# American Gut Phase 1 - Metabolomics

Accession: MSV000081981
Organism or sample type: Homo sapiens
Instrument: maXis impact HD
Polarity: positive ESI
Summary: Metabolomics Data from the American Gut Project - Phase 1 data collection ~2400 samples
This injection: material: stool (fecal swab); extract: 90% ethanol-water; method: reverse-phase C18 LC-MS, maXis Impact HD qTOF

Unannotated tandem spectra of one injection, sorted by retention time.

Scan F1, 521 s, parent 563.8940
133.0879: 44, 171.1385: 44, 183.1742: 74
184.1123: 51, 200.1669: 44, 221.1374: 58
227.2020: 999, 228.2022: 78, 229.2106: 54
233.1736: 69, 255.2278: 95, 281.2937: 46
282.2840: 72, 284.2628: 54, 311.2942: 53
561.3333: 179, 562.3152: 86, 563.8972: 179

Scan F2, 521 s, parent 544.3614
97.0982: 46, 109.1066: 63, 115.1118: 50
117.0894: 64, 135.1006: 39, 175.1256: 43
185.1032: 39, 199.1328: 67, 227.2012: 858
228.2078: 228, 243.1520: 50, 276.2715: 50
283.2697: 47, 359.2901: 39, 541.4313: 59
541.5412: 81, 542.4120: 57, 544.3617: 999

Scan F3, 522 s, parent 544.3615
89.0604: 65, 121.1001: 28, 133.0854: 31
171.1362: 47, 183.1710: 58, 184.1212: 30
199.1674: 49, 227.2009: 581, 228.2062: 54
229.2101: 41, 255.2304: 34, 283.2693: 46
437.2267: 41, 443.2931: 52, 541.3228: 35
541.3687: 40, 541.8782: 71, 544.3626: 999

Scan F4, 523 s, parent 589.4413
86.0623: 92, 101.0992: 78, 115.1104: 219
117.0909: 372, 133.0883: 44, 171.1394: 173
173.1546: 190, 175.1309: 205, 176.1335: 42
199.1698: 773, 200.1698: 60, 227.1999: 999
228.2020: 84, 231.1560: 37, 233.1732: 199
255.2346: 164, 291.2188: 40, 558.0062: 48

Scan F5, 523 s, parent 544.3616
87.0441: 56, 89.0583: 72, 95.0871: 46
117.0886: 53, 165.1670: 44, 186.1287: 49
227.2002: 498, 255.2414: 53, 273.1976: 51
302.1683: 53, 325.3103: 45, 385.7700: 45
419.3248: 48, 487.3817: 44, 541.3558: 101
541.3965: 55, 542.4938: 51, 544.3579: 999

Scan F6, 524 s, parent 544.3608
117.0919: 43, 134.0959: 51, 171.1352: 52
175.1320: 61, 183.1702: 41, 227.2018: 124
228.1963: 39, 257.1762: 39, 263.1502: 39
265.1547: 55, 309.1879: 55, 313.2004: 41
362.3839: 39, 524.4008: 38, 541.4315: 65
541.5314: 67, 542.3944: 44, 544.3599: 999

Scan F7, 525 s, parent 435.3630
83.0869: 32, 98.9849: 999, 116.9935: 50
180.9819: 55, 197.0087: 77, 199.9938: 32
209.0640: 34, 210.9891: 106, 213.0891: 48
227.1978: 45, 229.0019: 34, 267.0916: 34
267.1665: 68, 283.2602: 41, 348.2613: 34
352.1897: 78, 377.3875: 43, 433.2927: 231

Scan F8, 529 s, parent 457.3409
83.0216: 68, 88.0227: 80, 111.0817: 66
139.1479: 60, 173.1579: 94, 205.0975: 74
227.1983: 157, 228.1907: 94, 239.1104: 97
271.1451: 80, 289.1634: 151, 291.1027: 66
310.2104: 63, 401.3242: 94, 409.1748: 63
419.3611: 86, 439.2329: 63, 457.3459: 999

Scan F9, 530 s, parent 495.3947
83.0863: 110, 98.9581: 53, 98.9844: 999
116.9926: 48, 133.0850: 64, 151.1438: 41
157.1225: 43, 205.1063: 82, 267.1709: 295
283.1669: 43, 435.3629: 306, 437.3648: 75
453.4265: 75, 457.3388: 78, 477.2970: 48
477.4162: 57, 493.2304: 78, 493.4351: 66

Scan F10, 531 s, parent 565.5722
108.0821: 73, 227.1997: 166, 255.2250: 78
282.2782: 928, 283.2778: 248, 299.2766: 66
299.3080: 134, 300.3125: 77, 309.3264: 137
310.3118: 917, 311.3111: 134, 327.3023: 78
327.3502: 98, 328.3396: 110, 562.3250: 69
563.3228: 71, 563.4971: 109, 565.5688: 999

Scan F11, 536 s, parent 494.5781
85.0631: 55, 89.0575: 86, 98.9847: 999
100.9892: 78, 116.9953: 154, 177.1141: 48
181.1029: 55, 227.2129: 103, 255.2221: 98
267.1741: 426, 268.1743: 73, 283.1724: 63
327.2020: 61, 382.3289: 88, 435.3549: 197
436.3538: 53, 476.4874: 48, 492.5827: 53

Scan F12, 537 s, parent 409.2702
85.0999: 77, 98.9840: 86, 116.9663: 89
116.9940: 80, 135.0775: 83, 135.1126: 61
157.1235: 64, 231.1389: 105, 260.8800: 109
261.1850: 80, 277.0925: 169, 303.1166: 67
311.1320: 70, 325.3125: 51, 348.1730: 54
407.3296: 134, 409.2739: 999

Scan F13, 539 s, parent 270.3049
85.1004: 999, 128.1525: 259, 137.0936: 247
159.0843: 259, 195.1454: 333, 254.0552: 247

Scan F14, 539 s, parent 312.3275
83.0519: 66, 86.1018: 63, 140.1486: 59
153.0834: 78, 165.0887: 61, 193.1109: 36
218.8733: 59, 232.9590: 63, 257.1881: 55
259.2130: 47, 270.2845: 119, 275.2741: 34
293.2904: 57, 310.3088: 99, 312.3280: 999

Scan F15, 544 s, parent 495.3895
87.0468: 56, 98.9842: 999, 99.0810: 33
100.9876: 35, 133.0915: 38, 169.1231: 50
169.1917: 36, 171.1399: 53, 177.1140: 42
184.8917: 33, 240.1932: 38, 261.1659: 39
267.1712: 154, 435.2970: 33, 435.3290: 60
435.3612: 184, 436.3709: 87, 492.5540: 45

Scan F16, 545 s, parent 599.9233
85.0990: 183, 87.0428: 352, 89.0610: 206
115.1164: 216, 131.0691: 202, 171.1384: 239
175.1275: 179, 183.1768: 189, 199.1665: 196
227.2006: 999, 228.2029: 266, 255.2332: 853
283.2727: 159, 345.7306: 159, 359.2900: 159
553.4265: 169, 597.4385: 402, 599.9258: 680

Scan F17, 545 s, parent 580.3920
117.0919: 133, 134.0885: 71, 159.0881: 67
177.1228: 154, 227.1996: 257, 228.2008: 92
244.1668: 76, 247.8348: 54, 255.2326: 486
256.2353: 89, 285.2774: 65, 310.3081: 87
315.2112: 63, 577.1011: 57, 577.3785: 67
577.9136: 135, 578.4011: 142, 580.3912: 999

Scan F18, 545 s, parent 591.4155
117.0939: 243, 133.0831: 112, 161.1201: 166
175.1278: 128, 199.1684: 150, 227.1297: 105
227.2003: 999, 255.2310: 434, 256.2358: 115
294.2537: 115, 310.3119: 182, 402.7595: 115
499.3477: 105, 583.3998: 137, 588.3679: 214
588.5466: 364, 589.3485: 163, 589.4174: 179

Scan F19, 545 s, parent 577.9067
81.0302: 220, 87.0531: 206, 99.0804: 220
101.0590: 324, 117.0897: 919, 175.1342: 999
186.1214: 628, 203.1258: 267, 215.1469: 375
227.1983: 882, 233.1791: 460, 255.2304: 966
282.2750: 225, 302.7071: 366, 561.3610: 295
574.9044: 244, 575.3892: 516, 576.3910: 295

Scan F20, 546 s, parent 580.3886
115.1110: 45, 117.0895: 41, 175.1330: 52
186.1198: 79, 215.1475: 59, 227.1953: 129
227.8107: 36, 228.2027: 67, 244.1624: 81
251.0895: 38, 255.2292: 239, 283.2580: 37
324.2856: 40, 545.3649: 47, 577.3831: 78
577.9077: 38, 578.4004: 68, 580.3918: 999

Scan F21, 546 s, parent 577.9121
81.0303: 193, 117.0909: 999, 175.1335: 188
186.1261: 161, 215.1551: 109, 227.2009: 539
244.1646: 128, 255.2336: 623, 256.2314: 120
273.1809: 158, 291.2172: 133, 337.7122: 109
337.9072: 169, 371.2521: 128, 425.2351: 106
575.3951: 199, 576.3809: 180, 577.9064: 182

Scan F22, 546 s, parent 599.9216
87.0432: 497, 165.1127: 180, 177.1155: 197
193.1395: 175, 227.1993: 999, 255.2304: 633
256.2440: 262, 271.2290: 191, 277.1117: 175
283.2628: 328, 310.2005: 213, 588.1043: 257
589.5641: 224, 589.9390: 197, 595.9014: 180
596.3853: 240, 596.4318: 191, 597.4314: 289

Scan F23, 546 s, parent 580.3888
117.0898: 48, 175.1339: 39, 186.1254: 70
227.2005: 129, 228.2010: 59, 233.1729: 48
255.2331: 271, 267.1758: 67, 279.1910: 51
284.2693: 48, 302.2234: 43, 309.3269: 52
545.3672: 41, 577.3666: 82, 577.8700: 40
577.9158: 74, 578.4189: 66, 580.3881: 999

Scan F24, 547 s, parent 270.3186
85.1024: 37, 97.1295: 23, 113.1318: 29
127.1468: 32, 154.8955: 21, 167.9222: 43
254.1724: 38, 270.3151: 999

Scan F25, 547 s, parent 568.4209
117.0903: 33, 137.1071: 37, 175.1330: 164
204.1508: 54, 227.1965: 30, 255.2321: 55
281.2951: 144, 282.2804: 845, 283.2790: 121
299.3053: 153, 300.3083: 61, 309.3266: 185
310.3114: 951, 311.3134: 247, 327.3373: 127
328.3386: 61, 565.5650: 999, 566.5688: 499

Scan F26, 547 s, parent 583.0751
81.0295: 79, 174.0882: 48, 175.1336: 101
183.2173: 56, 227.2012: 65, 244.1613: 91
255.2253: 62, 282.2781: 69, 291.2254: 58
305.8725: 69, 351.9604: 53, 515.0861: 61
558.0216: 82, 570.4493: 61, 580.3871: 999
580.5037: 49, 580.8938: 956, 581.3858: 196

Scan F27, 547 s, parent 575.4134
81.0301: 201, 117.0905: 999, 146.1141: 134
175.1326: 852, 186.1227: 469, 204.1534: 216
215.1441: 358, 227.2029: 209, 233.1752: 505
242.1989: 170, 244.1649: 306, 255.2338: 440
256.2361: 219, 291.2160: 237, 296.2625: 134
407.2973: 157, 573.3683: 332, 573.4221: 157

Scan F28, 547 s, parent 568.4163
117.0903: 202, 175.1345: 223, 204.1526: 72
227.2008: 58, 233.1712: 71, 281.2945: 130
282.2788: 999, 283.2844: 256, 291.2193: 71
299.3104: 201, 300.3087: 66, 309.3244: 182
310.3099: 875, 311.3170: 349, 312.3195: 53
327.3395: 186, 565.5668: 943, 566.5700: 624

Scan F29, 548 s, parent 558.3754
87.0439: 133, 98.9760: 57, 107.0870: 78
117.0923: 95, 124.0866: 368, 177.1153: 78
199.1596: 70, 211.2055: 75, 227.2004: 191
255.2339: 107, 265.1558: 77, 280.2618: 67
296.0210: 73, 555.8858: 133, 556.3074: 68
556.3576: 77, 556.4581: 75, 558.3786: 999

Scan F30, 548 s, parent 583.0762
81.0309: 102, 84.0454: 75, 117.0897: 181
170.0958: 79, 175.1320: 181, 228.8138: 85
243.1664: 75, 255.2285: 100, 256.2345: 81
282.2814: 125, 283.2587: 110, 302.2101: 181
414.2467: 81, 558.0124: 142, 580.3906: 999
580.5574: 104, 580.8898: 571, 581.3908: 259

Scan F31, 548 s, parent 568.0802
101.0581: 35, 101.0964: 37, 117.0910: 187
175.1342: 136, 176.1413: 30, 233.1725: 95
255.2419: 41, 281.2956: 261, 282.2790: 999
283.2820: 202, 299.3088: 212, 309.3210: 112
310.3104: 745, 311.3127: 294, 327.3367: 234
328.3360: 34, 565.5671: 779, 566.5739: 400

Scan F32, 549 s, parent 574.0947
81.0302: 247, 99.0800: 218, 108.0868: 199
115.0741: 152, 117.0906: 999, 175.1307: 502
177.1409: 130, 207.1084: 145, 215.1407: 240
215.8779: 161, 227.2013: 322, 228.2018: 161
233.1727: 329, 234.1734: 180, 255.2296: 139
282.2812: 177, 571.4171: 212, 572.0506: 433

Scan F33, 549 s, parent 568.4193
87.0439: 40, 117.0902: 240, 146.1142: 57
175.1319: 160, 227.2007: 51, 233.1723: 53
281.2965: 107, 282.2807: 737, 283.2811: 166
299.3059: 238, 309.3262: 100, 310.3102: 916
311.3145: 191, 327.3351: 170, 328.3411: 75
565.4904: 51, 565.5678: 999, 566.5693: 374

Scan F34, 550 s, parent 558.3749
87.0433: 240, 98.9826: 223, 114.1314: 111
124.0867: 790, 133.0809: 101, 134.0916: 111
167.0370: 118, 171.1422: 246, 203.1259: 122
206.9655: 118, 227.2082: 98, 255.2343: 98
343.6776: 122, 539.4223: 169, 555.4305: 169
556.3696: 199, 556.4376: 402, 558.3736: 999

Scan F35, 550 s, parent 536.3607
85.1009: 112, 87.0461: 96, 123.1130: 109
165.9035: 96, 198.9061: 142, 202.0604: 119
255.2364: 152, 282.2802: 999, 299.2729: 109
300.3107: 274, 456.3661: 99, 491.3477: 102
517.4523: 115, 533.3586: 254, 533.8539: 109
534.2188: 115, 534.3599: 152, 536.3636: 458

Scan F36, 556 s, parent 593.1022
115.0739: 149, 117.0908: 999, 118.1036: 135
146.1122: 190, 175.1319: 283, 215.1420: 252
233.1763: 145, 255.2363: 149, 283.2767: 173
291.2189: 173, 309.3331: 200, 310.3078: 626
311.3138: 287, 321.2443: 128, 378.2937: 156
590.4243: 232, 591.3585: 131, 591.4166: 211

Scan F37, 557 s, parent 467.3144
89.0667: 755, 167.0648: 560, 180.1801: 585
214.2378: 658, 227.1928: 512, 228.2025: 634
243.1906: 536, 255.2278: 585, 323.1949: 512
326.0830: 634, 349.3688: 999, 377.3164: 512
411.1829: 439, 421.3646: 804, 422.3476: 512
453.1978: 634, 465.2775: 902

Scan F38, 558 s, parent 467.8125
98.9879: 340, 115.0735: 247, 171.1415: 391
190.1662: 227, 193.0925: 268, 197.1276: 237
223.0593: 299, 233.0664: 432, 249.1284: 299
255.2248: 330, 257.2448: 278, 277.0917: 247
283.0439: 268, 353.1633: 268, 354.3174: 227
367.7302: 268, 464.4678: 299, 467.8177: 999

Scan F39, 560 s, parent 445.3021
123.1184: 189, 193.0810: 155, 205.1016: 139
233.1711: 150, 277.0972: 178, 279.1671: 139
321.1227: 178, 339.9917: 105, 363.0043: 155
399.1857: 161, 399.2204: 122, 399.2615: 194
427.2957: 100, 428.9529: 111, 443.0316: 105
443.2972: 710, 443.3376: 999, 445.2995: 743

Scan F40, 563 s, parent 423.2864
83.0776: 109, 87.0443: 147, 147.9857: 95
149.1380: 83, 150.0280: 92, 189.0446: 107
193.1835: 58, 227.1982: 285, 233.0725: 81
265.1504: 81, 301.2946: 107, 342.2669: 72
371.3664: 63, 378.3788: 118, 379.3121: 66
421.1921: 95, 421.2291: 98, 423.2863: 999

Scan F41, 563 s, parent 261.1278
129.0773: 90, 139.0760: 47, 147.0788: 66
188.0900: 84, 190.9978: 50, 241.2739: 95
261.1316: 999

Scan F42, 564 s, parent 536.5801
87.0427: 125, 100.0804: 125, 118.0945: 130
178.1142: 161, 200.9098: 143, 227.1956: 125
243.1956: 134, 281.2923: 345, 282.2816: 999
284.3083: 134, 299.3026: 219, 323.6935: 125
357.0744: 170, 367.0946: 125, 371.2378: 139
400.7241: 179, 457.3326: 188, 533.3415: 229

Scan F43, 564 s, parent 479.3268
85.0936: 33, 97.9553: 41, 98.9847: 999
116.9935: 32, 124.9404: 92, 131.0702: 35
243.2936: 45, 267.1757: 114, 268.1682: 37
283.2660: 36, 285.1837: 55, 311.1377: 36
337.1008: 31, 338.2065: 33, 435.3623: 131
437.3757: 76, 476.4300: 33, 479.3235: 154

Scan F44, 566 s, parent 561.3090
87.0435: 60, 117.0846: 58, 124.0871: 355
175.1287: 80, 204.9617: 50, 282.2840: 201
309.3249: 99, 310.3098: 459, 326.3107: 71
327.3302: 65, 360.3367: 86, 458.2750: 67
478.0026: 58, 502.5540: 78, 515.3076: 52
516.3192: 95, 543.3817: 54, 559.3846: 999

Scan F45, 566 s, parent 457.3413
157.0724: 78, 161.1307: 139, 284.8131: 61
438.3472: 52, 452.3761: 74, 457.3464: 999

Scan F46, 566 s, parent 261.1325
135.1172: 70, 174.9017: 84, 259.1216: 52
261.1306: 999

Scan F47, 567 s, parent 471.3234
98.9880: 70, 111.1171: 75, 133.0838: 70
197.1278: 80, 213.0617: 42, 269.0394: 47
363.1637: 52, 375.4157: 50, 395.7327: 62
424.4111: 47, 452.3698: 80, 453.3742: 47
468.5298: 42, 469.5533: 65, 471.3287: 999

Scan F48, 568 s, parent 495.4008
87.0464: 75, 98.9847: 999, 110.0598: 50
116.9943: 137, 191.1469: 53, 196.8915: 41
201.1610: 38, 213.2312: 34, 256.2372: 43
267.1739: 99, 312.2980: 35, 345.7478: 35
356.0003: 55, 435.3574: 176, 436.3578: 118
453.3242: 37, 457.3466: 186, 493.1936: 64

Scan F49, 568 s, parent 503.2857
87.0391: 71, 117.0927: 82, 219.1981: 113
227.1987: 68, 251.1721: 62, 311.1875: 51
385.3857: 65, 399.2153: 79, 437.1704: 76
444.3660: 85, 457.2754: 107, 458.2749: 56
480.7789: 113, 486.3574: 62, 501.3758: 596
503.2851: 999

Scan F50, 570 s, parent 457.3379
172.0952: 999, 215.0839: 531, 231.0219: 593
270.2402: 656, 272.2450: 812, 411.2550: 999
411.3085: 718, 455.2242: 874, 455.3231: 999

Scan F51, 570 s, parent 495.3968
87.0415: 29, 98.9846: 999, 116.9951: 99
133.0818: 51, 148.1169: 32, 169.1964: 42
267.1747: 127, 309.2732: 29, 335.7840: 30
355.1847: 29, 366.3674: 32, 435.3608: 255
436.3617: 105, 457.3469: 96, 479.3792: 32
493.2264: 64, 493.3173: 32, 493.6820: 50

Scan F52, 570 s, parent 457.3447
95.0884: 41, 122.0809: 52, 149.1303: 49
187.0343: 47, 190.9029: 69, 203.1039: 57
225.2137: 46, 273.9294: 64, 290.1466: 39
312.1881: 49, 314.2953: 34, 349.2576: 46
371.1703: 34, 392.8840: 49, 409.9260: 56
455.3238: 49, 455.3713: 41, 457.3456: 999

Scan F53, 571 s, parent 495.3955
87.0457: 49, 98.9849: 999, 105.0729: 36
113.1317: 29, 116.9956: 29, 133.0549: 48
267.1679: 77, 269.1783: 31, 309.1849: 34
347.8248: 27, 435.3622: 145, 436.3608: 78
437.3618: 27, 457.3395: 136, 487.3645: 38
489.8078: 39, 493.2305: 42, 493.3205: 49

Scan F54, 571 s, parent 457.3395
159.0247: 48, 163.0545: 31, 163.1448: 36
187.0390: 38, 190.1154: 55, 235.1882: 27
255.2003: 72, 289.1420: 36, 352.3402: 27
398.9507: 31, 400.2523: 32, 401.1289: 31
436.4039: 32, 437.2788: 58, 437.3644: 48
455.3444: 41, 457.3457: 999

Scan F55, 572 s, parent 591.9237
227.2030: 999, 255.2286: 461, 261.8348: 292
283.2647: 745, 310.3098: 922, 310.3403: 338
311.3132: 500, 313.2704: 269, 325.1728: 246
335.1846: 300, 338.3173: 254, 367.1166: 269
512.2379: 254, 588.5729: 315, 589.3521: 599
589.4263: 669, 590.3763: 323, 591.9205: 838

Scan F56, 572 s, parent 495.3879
85.0980: 31, 98.9841: 999, 100.9843: 40
133.0866: 30, 177.1096: 43, 233.1739: 37
267.1671: 65, 268.1837: 25, 279.8112: 39
310.1966: 48, 421.2546: 25, 435.3607: 243
436.3535: 87, 437.2342: 25, 454.3365: 27
457.3497: 70, 479.3858: 53, 493.2796: 34

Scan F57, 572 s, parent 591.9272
87.0397: 179, 155.1198: 243, 227.1977: 358
233.1746: 173, 255.2351: 294, 283.2602: 785
284.2714: 219, 301.6964: 185, 310.3126: 543
312.3087: 329, 331.1833: 179, 365.9547: 167
405.3677: 185, 544.5145: 167, 589.3517: 381
589.4196: 999, 589.5645: 173, 591.9209: 525

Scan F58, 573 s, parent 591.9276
87.0483: 95, 227.2058: 140, 229.9131: 59
232.1272: 92, 255.2315: 50, 283.2656: 185
310.3125: 193, 311.2748: 67, 474.4383: 61
515.3923: 54, 519.3181: 61, 588.4039: 59
588.4579: 67, 588.5512: 139, 589.2899: 52
589.4285: 999, 590.3854: 139, 591.9356: 76

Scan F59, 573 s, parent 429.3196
131.0698: 57, 131.0880: 50, 133.0810: 46
165.0897: 50, 167.0734: 87, 169.0545: 59
171.1344: 72, 211.0994: 50, 247.1684: 30
311.2964: 55, 324.3226: 115, 354.3566: 57
383.8930: 44, 413.2281: 35, 423.3666: 41
427.2321: 39, 427.2997: 404, 429.3177: 999

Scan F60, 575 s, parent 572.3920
136.0222: 57, 156.0671: 61, 196.0893: 83
227.2007: 254, 251.2420: 63, 255.2391: 74
283.2690: 181, 315.2527: 59, 553.4409: 96
569.3317: 113, 569.3684: 98, 569.8853: 130
570.3117: 87, 570.4235: 81, 570.4819: 118
570.5444: 91, 570.8844: 105, 572.3921: 999
